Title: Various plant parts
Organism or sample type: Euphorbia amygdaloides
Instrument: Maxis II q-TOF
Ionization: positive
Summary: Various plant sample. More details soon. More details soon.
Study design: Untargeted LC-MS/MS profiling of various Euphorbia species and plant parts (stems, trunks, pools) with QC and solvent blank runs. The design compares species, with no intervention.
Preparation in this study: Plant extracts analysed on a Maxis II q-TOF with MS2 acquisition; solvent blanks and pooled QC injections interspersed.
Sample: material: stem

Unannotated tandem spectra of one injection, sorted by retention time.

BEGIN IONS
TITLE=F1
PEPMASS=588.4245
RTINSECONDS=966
530.5233 100
313.1772 67
124.0394 52
149.1371 22
159.0830 16
135.1167 14
530.3907 14
177.1683 13
85.0654 13
295.1715 13
END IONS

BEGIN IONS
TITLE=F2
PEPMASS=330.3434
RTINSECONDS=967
313.3104 100
285.2799 86
303.2897 20
314.3133 19
286.2829 18
313.1836 5
285.3208 5
103.0752 4
247.2424 4
149.0631 3
END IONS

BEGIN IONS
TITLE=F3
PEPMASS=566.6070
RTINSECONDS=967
508.5409 100
548.4380 30
547.4364 30
509.5420 21
313.1816 10
209.0515 9
549.4392 8
211.1152 8
107.0851 7
309.3286 7
END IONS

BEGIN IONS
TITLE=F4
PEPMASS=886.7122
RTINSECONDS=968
706.6336 100
707.6370 50
688.6223 20
868.6848 14
708.6405 10
689.6253 8
869.6870 8
END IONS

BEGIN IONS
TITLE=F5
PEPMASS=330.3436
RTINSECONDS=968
313.3112 100
285.2797 87
314.3148 20
286.2842 18
303.2934 18
103.0749 6
71.0848 5
313.1790 4
83.0839 4
247.2397 3
END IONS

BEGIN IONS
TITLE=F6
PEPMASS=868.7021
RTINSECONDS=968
706.6323 100
707.6360 48
688.6216 18
708.6407 10
689.6245 6
278.2471 2
END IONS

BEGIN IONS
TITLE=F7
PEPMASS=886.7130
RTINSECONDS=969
706.6324 100
707.6346 48
688.6207 19
868.6837 14
708.6362 9
689.6237 8
869.6865 7
END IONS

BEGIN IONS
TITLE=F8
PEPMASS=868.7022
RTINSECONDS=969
706.6315 100
707.6362 45
688.6215 20
689.6252 8
708.6376 8
261.2286 3
278.2534 2
END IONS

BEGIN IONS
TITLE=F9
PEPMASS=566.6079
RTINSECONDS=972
313.1817 100
508.5476 96
549.4465 45
547.4391 36
548.4398 34
509.5438 32
209.0522 19
249.1580 14
309.3277 14
295.1705 13
END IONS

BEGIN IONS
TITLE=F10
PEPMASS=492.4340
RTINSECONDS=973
475.3987 100
476.3991 44
475.4872 25
477.3947 12
476.4839 7
457.3895 6
457.4737 4
171.0155 4
475.5467 3
95.0851 3
END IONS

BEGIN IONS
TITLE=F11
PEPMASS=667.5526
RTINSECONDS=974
279.0881 100
297.0952 65
425.3827 52
665.4709 47
665.5063 34
409.2287 31
407.3616 26
242.2876 23
665.5500 21
426.3836 19
END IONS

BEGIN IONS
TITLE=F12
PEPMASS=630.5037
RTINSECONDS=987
241.0730 100
297.1349 72
371.2074 24
315.1454 24
239.0570 17
298.1403 15
169.0504 15
221.0466 12
242.0764 12
427.2668 11
END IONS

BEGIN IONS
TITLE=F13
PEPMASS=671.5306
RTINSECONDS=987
297.1037 100
657.5992 75
298.0983 43
279.0934 35
109.1043 34
233.0821 26
217.1987 25
147.1166 25
369.3076 24
119.0841 23
END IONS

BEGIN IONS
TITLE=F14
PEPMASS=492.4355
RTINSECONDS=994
475.3992 100
476.4023 48
475.4833 14
477.4001 14
457.3875 7
449.3770 7
450.3787 4
458.3916 4
171.0168 4
223.1222 3
END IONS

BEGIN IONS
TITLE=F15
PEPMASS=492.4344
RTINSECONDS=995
475.3989 100
476.4009 42
477.4002 16
475.4849 11
457.3879 8
476.4890 6
449.3687 4
474.4158 4
171.0141 3
223.1190 3
END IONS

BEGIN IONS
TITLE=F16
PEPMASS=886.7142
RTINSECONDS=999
724.6426 100
725.6454 49
706.6311 18
726.6483 9
707.6339 7
296.2589 4
END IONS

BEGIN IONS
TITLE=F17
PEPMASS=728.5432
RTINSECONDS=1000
353.1589 100
297.0969 52
279.0863 38
409.2191 34
539.3554 25
255.0882 16
354.1619 16
237.0767 13
336.1462 13
465.2849 12
END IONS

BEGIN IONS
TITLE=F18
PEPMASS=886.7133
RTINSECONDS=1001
724.6423 100
725.6473 50
706.6321 22
707.6321 10
726.6488 9
296.2595 4
END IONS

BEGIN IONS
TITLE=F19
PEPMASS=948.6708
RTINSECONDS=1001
541.3167 100
763.4389 75
485.2538 73
707.3777 72
651.3134 55
429.1895 34
595.2535 34
764.4420 31
542.3185 28
708.3766 27
END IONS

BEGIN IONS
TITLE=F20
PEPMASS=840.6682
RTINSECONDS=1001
678.6019 100
679.6040 51
660.5905 23
661.5953 12
680.6064 10
278.2480 4
261.2253 4
424.3789 2
END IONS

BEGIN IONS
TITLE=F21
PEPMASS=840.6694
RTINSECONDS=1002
678.6021 100
679.6057 46
660.5911 24
661.5955 11
680.6078 9
261.2232 5
278.2499 4
662.5948 2
END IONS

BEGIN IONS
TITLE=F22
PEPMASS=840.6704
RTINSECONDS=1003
678.6033 100
679.6053 43
660.5921 20
661.5941 9
680.6080 9
261.2229 3
278.2505 3
END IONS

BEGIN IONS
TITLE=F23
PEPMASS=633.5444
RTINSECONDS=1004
601.4851 100
409.3873 43
191.1809 17
425.3712 16
407.3689 14
163.1497 13
311.1825 13
135.1257 12
167.1056 11
601.5580 11
END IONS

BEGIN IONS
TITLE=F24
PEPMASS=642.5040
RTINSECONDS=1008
253.0728 100
309.1342 68
229.0724 60
383.2065 39
213.0783 25
211.0611 24
181.0516 23
341.1972 18
426.3211 17
254.0768 17
END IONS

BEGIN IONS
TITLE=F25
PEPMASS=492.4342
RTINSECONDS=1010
475.4002 100
476.4013 39
477.4009 13
457.3882 7
171.0152 5
449.3752 5
458.3924 3
223.1201 3
474.4177 3
450.3787 3
END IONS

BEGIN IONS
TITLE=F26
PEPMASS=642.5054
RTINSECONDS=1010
253.0728 100
229.0728 88
309.1349 62
213.0776 54
383.2069 31
211.0619 28
181.0518 26
341.1975 26
254.0754 13
327.1439 13
END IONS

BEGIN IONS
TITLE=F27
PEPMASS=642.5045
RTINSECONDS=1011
213.0781 100
253.0728 80
229.0720 56
309.1348 48
383.2064 25
181.0512 19
455.3355 18
327.1445 16
341.1967 16
211.0622 15
END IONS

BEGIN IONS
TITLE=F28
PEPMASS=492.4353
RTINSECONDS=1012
475.3988 100
476.4024 41
477.4000 14
457.3865 7
223.1179 4
171.0159 4
474.4123 3
458.3967 3
END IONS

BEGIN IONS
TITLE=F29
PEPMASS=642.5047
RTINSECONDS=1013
213.0781 100
253.0724 70
309.1346 46
455.3358 23
383.2061 20
327.1452 18
181.0507 15
325.2023 10
209.0829 9
254.0751 9
END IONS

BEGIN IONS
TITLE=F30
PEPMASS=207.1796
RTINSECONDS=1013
189.1649 100
135.1164 43
133.1013 19
147.1182 16
190.1673 14
163.1483 12
119.0846 9
136.1223 8
151.1134 6
189.1996 6
END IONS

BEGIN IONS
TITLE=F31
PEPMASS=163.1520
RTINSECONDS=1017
163.1490 100
135.1150 13
135.1303 13
93.0728 11
107.0858 11
121.0992 6
79.0551 5
81.0722 4
120.0924 4
95.0179 3
END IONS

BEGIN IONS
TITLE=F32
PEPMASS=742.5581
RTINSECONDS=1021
269.1027 100
251.0927 81
381.2269 51
308.1501 20
553.3716 19
270.1060 16
493.3488 14
252.0955 13
441.2451 11
309.1525 10
END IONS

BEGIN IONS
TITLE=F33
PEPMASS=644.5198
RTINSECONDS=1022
213.0778 100
231.0883 34
343.2126 30
455.3369 18
211.0625 14
214.0804 12
253.0715 10
195.0665 8
193.0512 7
344.2145 6
END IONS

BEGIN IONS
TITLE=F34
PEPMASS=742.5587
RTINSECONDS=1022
269.1033 100
251.0932 90
381.2278 48
553.3713 20
270.1066 15
308.1503 13
252.0966 11
441.2463 10
493.3523 10
382.2300 8
END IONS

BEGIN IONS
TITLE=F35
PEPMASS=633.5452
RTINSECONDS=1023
601.4844 100
409.3799 14
135.1153 12
217.1993 10
189.1696 9
205.2032 9
194.9946 8
229.0007 8
423.3960 8
191.1836 8
END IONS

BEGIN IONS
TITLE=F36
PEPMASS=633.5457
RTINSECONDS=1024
601.4868 100
191.1845 23
409.3836 22
205.1917 12
203.1795 10
281.1129 7
189.1654 7
616.5755 6
149.1319 6
85.0601 5
END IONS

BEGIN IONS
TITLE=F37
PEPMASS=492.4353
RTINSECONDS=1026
475.4001 100
476.4024 39
477.4020 12
457.3889 7
474.4170 4
475.4855 3
223.1255 3
458.3911 3
171.0154 2
END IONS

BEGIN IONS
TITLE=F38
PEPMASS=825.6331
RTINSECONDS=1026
352.1763 100
334.1666 38
464.2992 30
353.1793 21
825.6245 12
636.4470 12
465.3039 9
576.4242 8
335.1699 8
524.3193 6
END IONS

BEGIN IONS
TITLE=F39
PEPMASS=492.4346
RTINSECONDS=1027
475.3995 100
476.4029 41
477.3996 10
457.3873 8
475.4674 6
474.4162 3
223.1198 3
492.4284 3
171.0165 2
476.4915 2
END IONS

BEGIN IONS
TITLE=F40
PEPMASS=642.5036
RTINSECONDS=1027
211.0623 100
453.3192 16
323.1866 11
212.0649 11
229.0737 10
341.1986 10
213.0756 9
253.0740 8
193.0511 6
309.1360 5
END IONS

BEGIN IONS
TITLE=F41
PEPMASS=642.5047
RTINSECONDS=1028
211.0620 100
453.3224 20
229.0725 20
341.1963 18
323.1849 13
253.0717 13
212.0647 11
193.0521 9
213.0776 7
454.3249 5
END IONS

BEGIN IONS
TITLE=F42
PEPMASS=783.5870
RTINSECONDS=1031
781.6196 100
184.0733 74
602.4840 47
434.2982 43
433.2957 39
601.4875 32
603.4836 24
780.5966 23
327.2896 22
333.1266 20
END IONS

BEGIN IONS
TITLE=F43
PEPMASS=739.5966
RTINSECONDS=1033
308.1508 100
269.1041 78
251.0927 49
326.1604 32
438.2841 31
381.2275 20
311.1135 19
550.4103 18
309.1547 18
553.3716 12
END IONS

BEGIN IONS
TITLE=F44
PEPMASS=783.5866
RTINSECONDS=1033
184.0746 100
783.5844 86
602.4926 53
601.4809 52
603.4871 41
189.1695 39
434.3035 32
409.3845 31
189.1639 29
435.2980 24
END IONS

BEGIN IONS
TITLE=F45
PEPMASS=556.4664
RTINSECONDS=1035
185.0459 100
167.0352 83
297.1720 62
315.1807 35
539.4323 18
203.0571 12
298.1762 11
409.2966 11
186.0497 10
113.1339 9
END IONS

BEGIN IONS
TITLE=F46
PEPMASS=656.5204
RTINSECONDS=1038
225.0774 100
467.3357 22
226.0806 15
337.2003 7
468.3385 7
197.0818 6
179.0707 5
355.2119 5
207.0666 3
151.0762 3
END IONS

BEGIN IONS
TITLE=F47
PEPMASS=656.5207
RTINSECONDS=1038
225.0774 100
467.3357 26
226.0800 14
468.3372 9
337.2011 8
197.0832 7
355.2108 6
179.0710 5
207.0672 3
151.0758 3
END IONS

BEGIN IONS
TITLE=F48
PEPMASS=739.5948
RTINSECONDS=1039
308.1500 100
550.4093 21
309.1529 19
438.2831 15
326.1602 15
420.2717 9
551.4135 6
290.1391 4
306.1342 4
262.1447 3
END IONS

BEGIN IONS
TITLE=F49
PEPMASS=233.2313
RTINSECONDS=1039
177.1654 100
95.0827 58
149.1372 53
109.0990 37
137.1354 29
123.1166 27
121.0988 25
215.1882 21
163.1508 19
119.0858 15
END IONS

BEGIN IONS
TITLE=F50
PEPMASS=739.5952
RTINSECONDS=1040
308.1503 100
550.4089 28
309.1530 21
326.1599 17
438.2840 16
420.2737 11
551.4127 9
306.1338 6
290.1415 5
439.2876 4
END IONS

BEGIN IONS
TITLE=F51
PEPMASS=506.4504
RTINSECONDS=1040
489.4142 100
490.4167 50
491.4146 13
471.3981 5
489.4805 3
237.1355 3
475.4119 3
489.4953 3
219.1009 2
472.4002 2
END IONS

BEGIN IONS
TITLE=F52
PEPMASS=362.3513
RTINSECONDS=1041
345.3192 100
330.3200 41
346.3193 32
327.2694 28
331.3077 28
328.2676 12
313.2921 12
75.0254 10
347.3142 8
95.0140 7
END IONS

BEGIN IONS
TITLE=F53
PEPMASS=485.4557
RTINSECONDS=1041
409.3817 100
191.1799 41
410.3871 37
247.1561 33
189.1654 30
135.0312 28
225.1580 21
471.4056 20
219.2106 20
245.1797 19
END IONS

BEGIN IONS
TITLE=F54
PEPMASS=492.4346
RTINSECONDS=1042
475.3998 100
476.4016 38
477.4005 13
457.3921 7
475.4737 4
474.4154 3
458.3909 3
223.1149 3
171.0150 2
END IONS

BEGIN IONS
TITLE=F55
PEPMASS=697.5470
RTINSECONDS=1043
239.0967 100
369.1198 76
295.1049 68
221.0874 41
296.1046 26
299.0647 19
191.1810 17
149.0462 16
225.0473 15
370.1206 13
END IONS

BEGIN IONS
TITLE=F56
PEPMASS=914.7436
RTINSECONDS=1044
752.6766 100
734.6656 57
753.6814 44
437.3971 41
735.6647 32
278.1976 10
878.7071 9
754.6785 9
438.4004 9
716.6500 9
END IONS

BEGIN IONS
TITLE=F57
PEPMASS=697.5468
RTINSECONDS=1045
697.5408 100
295.1050 74
239.0969 71
369.1264 50
409.3830 19
313.1159 18
225.0456 16
191.1814 16
240.0956 16
217.1951 14
END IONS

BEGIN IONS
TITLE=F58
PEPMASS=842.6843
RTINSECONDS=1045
680.6191 100
681.6223 47
662.6088 16
682.6237 11
663.6107 7
280.2648 5
262.2560 3
END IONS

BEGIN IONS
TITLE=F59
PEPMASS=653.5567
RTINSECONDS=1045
225.0781 100
264.1251 76
282.1352 48
243.0887 39
355.2126 30
467.3376 19
280.1201 17
262.1094 16
265.1286 13
207.0676 11
END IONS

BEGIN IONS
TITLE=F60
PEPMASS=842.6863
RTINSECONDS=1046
680.6201 100
681.6225 37
662.6089 11
682.6242 8
663.6096 4
280.2648 3
END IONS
